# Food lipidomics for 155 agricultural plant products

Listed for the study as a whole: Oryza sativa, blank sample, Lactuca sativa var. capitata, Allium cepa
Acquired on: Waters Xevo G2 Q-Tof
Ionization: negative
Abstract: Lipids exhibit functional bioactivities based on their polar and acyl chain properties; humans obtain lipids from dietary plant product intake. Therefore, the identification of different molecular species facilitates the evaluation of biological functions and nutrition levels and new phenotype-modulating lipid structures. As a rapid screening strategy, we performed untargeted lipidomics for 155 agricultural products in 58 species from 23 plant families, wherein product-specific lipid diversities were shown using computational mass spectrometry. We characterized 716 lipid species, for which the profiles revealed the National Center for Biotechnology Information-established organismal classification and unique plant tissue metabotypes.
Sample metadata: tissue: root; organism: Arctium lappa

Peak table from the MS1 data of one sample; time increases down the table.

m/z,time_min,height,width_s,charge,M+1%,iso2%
834.5354,4.40,3.6e2,3,-,-,-
790.5235,4.40,3.2e2,3,-,-,-
766.5362,4.40,3.0e2,1,-,-,-
870.5517,4.40,2.8e2,2,-,-,-
322.7162,4.40,2.4e2,1,-,-,-
353.3403,4.40,2.0e2,2,-,-,-
123.0584,4.40,1.5e2,4,-,-,-
713.5119,4.41,5.6e2,3,-,-,-
730.5334,4.41,3.6e2,2,-,-,-
818.5257,4.41,3.5e2,2,-,-,-
838.5676,4.41,1.8e2,2,-,-,-
122.0341,4.41,1.7e2,3,-,-,-
383.3498,4.41,1.8e2,2,-,-,-
124.0488,4.42,2.5e2,2,-,-,-
789.5430,4.42,2.1e2,3,-,-,-
738.5079,4.42,2.0e2,3,-,-,-
845.5788,4.42,2.7e2,3,-,-,-
855.6000,4.43,5.4e2,4,-,-,-
696.4732,4.43,4.4e2,2,-,-,-
827.5537,4.43,5.2e2,5,-,-,-
670.4566,4.43,2.2e2,2,-,-,-
990.6262,4.43,2.2e2,3,-,-,-
840.5872,4.43,1.9e2,6,-,-,-
142.8831,4.43,1.5e2,7,-,-,-
379.3602,4.44,4.1e2,2,-,-,-
953.5103,4.44,3.9e2,6,-,-,-
697.4776,4.44,3.1e2,2,-,-,-
878.5082,4.44,2.0e2,2,-,-,-
989.6471,4.45,2.7e2,2,-,-,-
812.5357,4.45,3.5e2,3,-,-,-
814.4998,4.45,1.5e2,4,-,-,-
954.5056,4.45,4.0e2,2,-,-,-
794.5456,4.45,3.3e2,2,-,-,-
699.4920,4.45,2.8e2,1,-,-,-
106.0403,4.45,2.2e2,1,-,-,-
142.8866,4.45,2.0e2,3,-,-,-
134.0410,4.46,1.6e2,1,-,-,-
713.5020,4.46,2.1e2,2,-,-,-
868.5294,4.46,1.8e2,2,-,-,-
942.4956,4.46,1.7e2,2,-,-,-
